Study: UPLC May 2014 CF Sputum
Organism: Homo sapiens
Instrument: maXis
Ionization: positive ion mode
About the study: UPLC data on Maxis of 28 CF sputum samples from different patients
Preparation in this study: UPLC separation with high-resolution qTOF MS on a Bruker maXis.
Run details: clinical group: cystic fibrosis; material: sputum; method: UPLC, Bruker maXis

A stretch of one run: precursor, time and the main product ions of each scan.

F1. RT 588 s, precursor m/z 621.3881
109.1000 82
123.1080 70
139.1414 69
143.0241 63
146.9819 63
179.1015 72
214.1438 67
234.1588 96
255.1313 85
272.9871 63
279.1419 57
293.1401 63
293.1699 61
307.1975 63
320.2026 55
345.2308 78
365.1390 60
405.3188 61
446.3762 54
451.3387 64
453.3771 64
472.4824 60
483.3406 58
493.3325 100
499.3838 93
504.3862 57
505.4585 79
525.3651 55
542.4606 67
559.3971 82
559.4283 66
560.4086 55
579.3569 61
609.0029 64
618.2431 58
619.3895 93

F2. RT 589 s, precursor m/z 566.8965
47.9742 16
102.9604 14
104.1055 16
139.0289 19
139.1110 16
158.9592 54
164.1549 16
191.0642 16
197.0770 19
226.9512 100
227.9527 19
230.9298 17
235.0453 19
235.1287 18
239.1264 17
255.0617 16
257.2639 18
280.2029 15
284.3113 16
305.1659 20
311.3064 17
349.3074 15
351.1717 17
387.1374 17
393.3277 14
409.2494 18
425.3645 19
505.3249 15
547.3533 16
549.2762 14
551.3940 14
563.3629 14
564.3587 33
564.3776 16
565.3018 29
566.8977 22

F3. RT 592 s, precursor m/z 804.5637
146.9849 28
147.9910 15
151.1914 14
162.1000 13
183.0660 15
184.0742 70
185.0846 12
189.1693 13
226.9466 34
226.9729 15
306.1699 13
311.1338 13
323.2622 12
393.1651 15
397.3000 14
463.2692 12
519.3511 21
590.3776 13
599.4891 13
621.4887 14
622.4894 13
648.7736 14
664.8202 13
697.4594 18
723.4996 16
745.4753 74
746.4890 17
747.4785 16
756.5269 29
756.5588 44
757.5399 17
758.5326 15
782.5631 15
783.5553 20
802.4789 25
804.5551 100

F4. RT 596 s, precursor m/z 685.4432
126.0664 44
134.0889 47
144.8441 37
158.9586 68
177.1079 37
184.0737 62
217.1366 44
225.0689 36
226.9558 100
255.1217 33
263.1233 42
268.0552 36
298.2443 36
305.2523 51
308.2054 33
317.2136 34
337.2459 41
373.2767 37
378.2720 33
419.3895 36
429.1739 35
434.8731 34
454.4232 34
471.3806 42
500.3838 33
519.3571 83
521.3709 35
586.3990 33
597.5550 40
626.4722 44
643.4521 38
681.4163 50
683.4297 62
683.5131 87
683.6107 82
683.6542 98

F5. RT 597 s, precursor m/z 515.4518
106.9549 56
123.0389 95
158.9634 54
172.1160 51
174.9370 49
193.0845 57
201.1121 52
226.9508 53
235.1305 54
245.0694 72
249.1076 49
256.2557 52
264.1729 51
289.2142 51
303.1510 48
303.2341 54
305.1623 54
311.2993 60
319.2251 57
330.8863 53
359.2360 48
366.9691 62
378.2686 62
396.4095 53
447.2507 53
447.2843 57
459.4112 99
459.4433 48
469.4060 52
473.4210 59
505.8214 54
512.4026 48
513.3090 60
513.4174 100
513.5088 56
513.9205 52

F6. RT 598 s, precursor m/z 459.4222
135.0393 15
179.0716 15
219.0954 11
223.1283 18
231.8490 16
233.0799 16
235.0908 16
237.0858 19
249.1075 14
249.1451 12
265.1885 12
268.8894 14
277.1488 13
305.2073 12
309.1557 15
317.2952 19
335.2261 13
347.1994 15
362.8856 12
373.3191 16
373.4574 16
387.2739 17
391.2637 14
393.2366 11
400.1035 14
401.2787 12
404.3185 12
413.2190 15
414.1572 13
433.0632 12
433.3156 13
443.3482 17
457.2870 15
457.3599 13
457.4151 28
459.4161 100

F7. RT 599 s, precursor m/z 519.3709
107.0865 25
123.0396 22
137.1339 21
151.1574 22
176.0669 23
195.1367 29
226.9552 20
246.1443 24
246.2348 20
249.1859 25
251.0471 20
262.1793 22
279.1680 25
283.1125 23
307.1522 20
317.8196 20
334.1966 24
336.1879 22
378.2103 20
393.2248 20
407.2466 29
407.3027 22
409.2352 21
418.3885 20
457.4029 21
461.2776 22
473.3904 20
485.2177 26
489.3700 25
498.9261 26
517.2145 43
517.3380 37
517.3576 26
517.3900 44
517.4512 35
519.3718 100

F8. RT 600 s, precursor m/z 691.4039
195.1115 12
209.1450 14
210.9519 14
221.1158 15
223.1220 12
231.2527 14
239.8089 16
244.2479 14
295.1752 13
308.8093 13
309.1307 12
332.1601 13
352.8907 14
362.9343 16
373.3148 13
402.7523 13
409.9348 14
430.9219 13
443.3058 16
454.2787 13
463.2435 14
479.2874 12
553.4677 15
557.5501 12
601.5224 15
625.3474 13
687.4385 21
687.5438 24
688.2531 16
688.4330 16
688.4731 29
688.5164 19
689.4709 46
689.5552 18
689.6008 13
691.3986 100

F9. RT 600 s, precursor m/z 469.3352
45.0653 39
116.0529 34
117.0510 57
128.1444 40
129.0102 47
135.0345 54
172.1195 71
193.0809 36
197.1163 57
208.0795 48
218.1220 32
221.1454 39
226.9519 35
236.0273 52
237.0707 35
268.0257 40
271.2745 38
275.0900 35
283.2560 33
286.0269 30
329.1682 66
389.1618 34
398.3430 53
403.2872 38
405.2942 32
411.2322 29
411.2604 100
413.2427 40
415.3553 37
425.3184 62
441.7581 40
466.2870 37
467.2173 40
467.2993 45
467.5201 34
469.3319 91

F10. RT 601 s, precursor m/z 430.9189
90.9748 38
109.9572 45
158.9649 67
162.0645 55
167.0921 60
206.1108 32
209.0817 55
213.0044 48
226.9499 100
235.0782 40
254.1854 46
277.1352 33
279.1613 49
287.1680 48
293.1285 48
312.2957 39
315.1449 40
319.1498 45
319.2066 54
339.2166 29
343.1759 41
362.1960 45
367.0064 38
373.2302 47
375.3286 37
389.3186 76
402.1738 52
415.2580 30
428.2142 34
428.3253 33
429.2064 48
429.2603 46
429.3181 49

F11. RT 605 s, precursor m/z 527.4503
113.0648 17
123.1123 16
165.0909 23
181.0860 14
189.0818 16
197.1080 16
205.1900 13
227.0959 21
245.1127 16
255.7381 15
265.2743 17
275.1100 13
287.2457 14
325.1851 15
363.2414 13
373.3288 15
375.3308 20
377.2130 17
399.3360 14
418.7787 15
438.2173 13
443.3478 26
458.3523 17
459.4075 15
463.3850 13
488.9387 16
493.2746 15
510.4818 13
513.3818 16
514.4699 14
524.8406 14
525.2563 15
525.3286 27
525.3700 13
525.8535 16
527.4438 100

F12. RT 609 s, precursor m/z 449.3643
60.9669 23
106.9568 19
120.0081 23
127.1067 20
128.9483 20
149.0264 22
181.0807 19
190.9732 23
221.1456 18
237.1071 28
249.1168 22
259.0847 18
260.7580 19
261.1338 19
263.1427 34
271.0946 23
296.1567 19
305.2349 19
307.1451 20
313.0942 23
315.1417 20
319.1821 23
323.1517 23
333.0452 25
333.1867 24
337.2386 20
359.2938 31
371.4273 24
376.1982 24
377.1822 19
389.4524 19
391.2443 22
403.3314 19
407.2022 19
426.3692 28
447.2893 100

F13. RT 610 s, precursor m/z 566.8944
71.9025 13
104.1234 11
133.8266 15
137.0593 9
146.9842 12
158.9648 54
162.0445 9
196.1072 11
206.0511 10
223.8743 14
226.9505 100
227.9650 10
235.1273 10
251.1199 10
279.1218 13
281.9861 11
295.2233 10
301.1047 12
303.1681 10
308.2229 11
311.2253 10
321.2067 10
338.1448 10
367.1135 10
367.1707 19
383.2072 12
399.2051 12
413.3886 9
481.2314 10
493.3102 12
501.1492 11
528.3543 9
563.5195 10
563.8641 10
564.3819 31
564.6151 10

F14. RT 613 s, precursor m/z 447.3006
67.0030 28
95.0884 42
150.0225 38
153.0577 27
158.9659 31
176.0650 33
178.9834 26
217.1187 26
245.0781 26
249.1101 27
255.0578 36
259.0298 28
261.1463 33
263.0907 27
271.1532 29
279.1646 27
301.1422 27
319.1816 41
321.1277 26
330.1986 26
349.2060 31
357.1691 34
359.2502 29
361.2277 30
375.1570 36
376.2053 28
379.2195 31
390.2881 35
394.4197 28
396.4045 33
399.2355 31
417.8876 34
435.8391 30
445.2324 33
445.2871 100
445.3582 50

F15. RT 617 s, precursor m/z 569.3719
151.8178 25
158.9658 100
159.9651 18
226.7899 17
226.9504 86
227.9543 34
228.9601 18
239.1594 17
275.2249 18
279.1146 21
280.1953 22
309.2039 21
311.2913 18
327.2135 20
345.2487 19
361.2729 17
363.2484 17
381.1656 19
399.2519 17
409.3146 17
441.3398 17
451.1137 17
471.3063 19
471.4150 20
501.2104 17
502.4754 18
505.3365 18
512.3605 18
513.8063 17
545.1671 23
566.3361 35
566.3719 18
567.2485 17
567.3291 30
567.4877 21
569.3705 23

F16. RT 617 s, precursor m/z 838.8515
124.0914 24
130.1553 24
137.0590 29
184.0652 25
226.9517 41
227.9563 31
243.9349 27
277.1316 26
279.1245 26
294.9351 38
296.9299 26
298.0171 24
305.1668 68
307.1521 44
308.1525 26
310.1427 26
313.1821 38
351.0997 27
362.9264 72
363.9271 26
364.9216 25
365.2331 27
389.2359 29
402.2611 25
411.2640 26
430.9100 76
460.3545 28
553.3804 100
554.3950 52
555.3926 34
591.4935 24
752.7422 28
756.5477 32
767.6210 25
835.5247 49
835.5671 31

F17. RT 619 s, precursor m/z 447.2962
122.1150 16
180.9817 19
191.0639 15
191.0859 21
205.0875 19
222.1254 16
225.9886 15
249.1262 15
251.0916 18
261.0182 15
265.1366 19
275.2123 16
277.1752 16
283.1124 19
305.0682 21
333.1663 17
335.1969 16
335.2224 19
352.7977 16
355.2182 17
375.2154 15
377.1381 23
377.2247 17
387.2460 16
389.2249 22
389.3387 15
390.2495 15
399.3163 17
429.3634 19
431.2938 17
444.3492 16
445.2728 25
445.2817 17
445.2970 29
445.3685 40
447.2932 100

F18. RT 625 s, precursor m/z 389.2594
116.0527 77
178.1413 74
186.9714 98
187.8343 38
188.9833 68
193.0836 68
193.1279 98
195.1003 66
230.8718 75
237.1069 94
238.1061 81
249.1605 68
255.0865 45
275.1329 89
277.1406 100
291.1476 64
300.8422 72
303.1573 34
313.1893 89
317.1495 92
319.1889 64
321.1457 41
327.0197 36
329.2348 49
329.2601 64
333.1649 83
333.2009 83
333.4078 28
341.1823 75
347.1841 68
369.2115 49
387.1905 77
387.2421 96
387.2891 62

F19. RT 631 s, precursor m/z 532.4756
151.1133 30
158.9639 35
177.0882 37
193.0872 30
203.1047 34
207.1028 52
226.9511 63
231.1168 32
250.2604 37
262.1308 35
262.2497 36
270.9768 30
277.1652 36
290.8799 45
291.1140 28
291.1513 27
320.1562 28
321.2351 28
333.0960 36
333.2738 29
380.8675 27
382.2191 27
399.2646 29
419.3243 34
420.3510 30
446.3843 29
471.3072 32
486.4798 33
487.1729 33
490.3964 53
495.2508 28
524.2897 34
529.2595 30
529.3571 65
529.4655 100
530.4460 57

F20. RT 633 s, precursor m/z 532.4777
162.9465 20
171.0607 20
203.1809 20
221.1008 21
226.9470 20
230.9321 25
259.1290 25
261.1494 26
262.2461 53
262.2664 24
263.2067 22
287.1240 23
292.1696 28
317.2024 19
327.1849 25
329.1841 19
335.2108 20
357.1991 20
371.2504 20
384.7377 24
399.2480 21
417.4202 23
421.0803 20
427.3585 20
433.1243 20
446.3584 20
455.3766 21
457.3178 22
471.3021 21
473.3339 19
481.2304 20
515.4348 20
529.4253 37
529.4584 49
530.4484 38
532.4698 100

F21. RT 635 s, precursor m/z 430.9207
90.9785 25
122.0356 21
123.0415 20
125.0257 25
136.0575 27
158.9633 100
159.9676 20
160.0607 17
163.0759 18
164.9169 19
186.1564 19
190.1438 31
191.9936 33
209.8585 19
226.9500 66
227.0295 23
235.1267 27
237.1250 21
245.0842 19
287.0262 19
291.9078 27
301.0971 45
331.2289 23
332.1959 21
333.2005 17
340.9506 25
361.2048 19
369.1919 18
371.2196 17
373.0915 22
373.1913 17
377.1969 26
389.1926 17
414.3747 19
429.2580 26
429.2881 34

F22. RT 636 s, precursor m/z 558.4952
123.0349 49
123.0922 55
144.0552 47
146.9758 62
149.0401 64
193.0862 56
216.9193 79
217.0775 47
218.9212 49
230.9350 55
259.7919 53
277.1746 71
293.1320 62
337.1721 49
370.2012 47
373.7139 62
375.1414 48
410.3168 67
410.6794 58
417.3306 48
423.3845 47
431.3217 53
434.8971 57
445.2582 58
449.2842 65
453.8671 64
461.4002 51
485.3841 54
493.3885 64
501.3884 76
501.4997 62
527.3115 57
543.5294 56
555.5599 67
556.4726 100
556.5070 51

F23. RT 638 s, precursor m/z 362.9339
90.9786 15
121.0865 22
158.9663 100
160.9628 24
160.9906 20
193.1169 17
195.9345 15
221.7935 16
226.9526 48
233.1100 12
240.2742 13
250.1156 18
251.1202 23
265.0976 12
274.9549 18
275.1627 17
277.1419 17
291.1240 17
293.1359 13
310.0616 12
318.2377 13
345.1975 14
345.2308 18
360.1901 14
360.2341 16
360.2726 24
360.8049 16
361.1557 39
361.2255 28
361.2713 47
361.3717 19

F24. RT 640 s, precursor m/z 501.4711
90.9743 8
149.1471 7
158.9641 42
160.9754 8
172.1836 7
205.8969 7
226.9501 22
226.9819 11
227.9476 7
261.1446 7
269.1043 8
301.1044 7
313.1503 7
321.1173 8
339.1508 7
361.2545 7
363.1731 6
367.9175 7
375.2459 6
376.3522 8
391.7472 6
392.7829 7
416.3773 6
435.3000 6
437.2437 6
443.3592 8
445.3218 7
454.0161 7
466.0767 8
485.3180 7
485.4069 7
498.6547 7
499.3284 16
499.4414 39
499.5387 7
501.4638 100

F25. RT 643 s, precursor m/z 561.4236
125.0993 15
135.1225 16
141.0972 16
189.1640 16
193.0848 18
209.1101 17
215.0729 15
218.9267 25
224.0975 19
226.9488 16
237.1062 18
239.0062 18
243.0315 21
263.1104 16
276.1863 19
294.1788 17
319.1892 16
337.1582 17
357.2636 16
359.2507 17
419.0353 17
435.5286 21
438.3799 18
449.3041 22
461.3683 15
492.4405 16
494.3087 16
519.3072 16
552.5143 28
558.3744 16
558.4878 50
559.3127 21
559.3666 24
559.4183 54
559.4655 41
559.5078 100

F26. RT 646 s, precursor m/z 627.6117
105.0713 23
155.0843 21
158.9561 22
179.0724 25
199.0643 33
226.9506 54
235.0999 21
277.1389 28
284.2846 23
299.2101 20
317.1712 19
327.1784 19
333.2340 21
340.3569 20
349.9465 22
362.9261 27
377.1476 25
377.2795 22
389.1780 20
437.0945 20
490.3999 19
499.4505 35
500.4685 19
511.3541 20
516.3934 21
556.2318 22
571.3442 21
571.5059 32
584.4892 20
592.3415 21
609.4592 22
611.5256 26
624.5068 19
625.4960 30
625.5955 30
627.6073 100

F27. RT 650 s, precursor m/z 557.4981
107.0127 44
107.9631 34
109.1045 26
114.0930 25
153.0510 26
158.9641 39
181.0473 55
200.0592 24
202.1147 27
209.8077 22
225.1233 26
235.1341 26
249.1897 23
253.1287 25
264.2575 23
293.1915 25
305.1803 23
312.3357 25
330.1785 24
331.2379 28
375.2556 23
433.3375 34
471.2742 24
487.3454 24
499.3761 25
500.4130 24
501.2708 24
528.5204 32
543.4257 34
554.3544 32
554.3918 23
554.4854 32
554.8741 49
555.3380 47
555.3848 28
555.4703 100

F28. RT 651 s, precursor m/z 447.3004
121.0977 56
123.0397 60
137.1247 47
144.1774 57
191.1026 54
205.1447 54
231.1685 64
233.1620 77
239.2186 46
245.1255 56
247.1219 61
259.1201 57
271.1441 50
307.1211 59
341.2014 53
343.2429 69
350.6613 51
355.2186 56
361.2892 47
363.2761 53
371.2170 53
375.2235 47
375.2602 77
379.2360 60
385.3007 46
386.1950 46
387.2194 47
387.2909 59
389.2528 49
390.2931 46
405.2390 63
429.3227 50
431.3356 47
445.2571 89
445.3236 61
445.3642 100

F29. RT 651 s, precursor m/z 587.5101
125.0200 50
170.0510 49
202.9945 48
207.1030 38
213.1442 37
218.0901 40
226.9532 35
249.1453 38
255.2331 35
257.0725 43
265.1660 35
271.0229 41
279.1686 39
284.3217 37
311.1449 37
333.2161 39
335.9658 40
348.1711 39
375.3236 38
378.2957 41
445.3730 38
471.3812 37
473.4340 39
474.3473 36
487.4446 37
501.4879 39
502.4637 39
503.5786 37
511.4534 41
524.3223 46
569.5015 38
584.3455 47
585.3600 41
585.4532 63
585.5128 94
585.5453 100

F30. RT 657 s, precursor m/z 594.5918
123.0593 33
151.0741 31
182.0879 38
219.0656 38
221.1039 31
226.9543 100
235.0876 38
235.2215 33
255.0928 32
256.9572 34
283.2632 89
284.2709 45
291.1645 34
293.1936 31
294.1715 31
298.9001 31
301.1836 31
307.1447 31
309.2006 31
311.0988 43
335.1309 31
338.3369 100
339.3488 34
339.3959 36
353.2306 39
355.1765 41
356.3579 31
396.1631 32
421.0993 31
462.3707 34
530.3710 31
574.3224 33
591.3585 64
591.3955 50
591.4456 41
591.9292 39
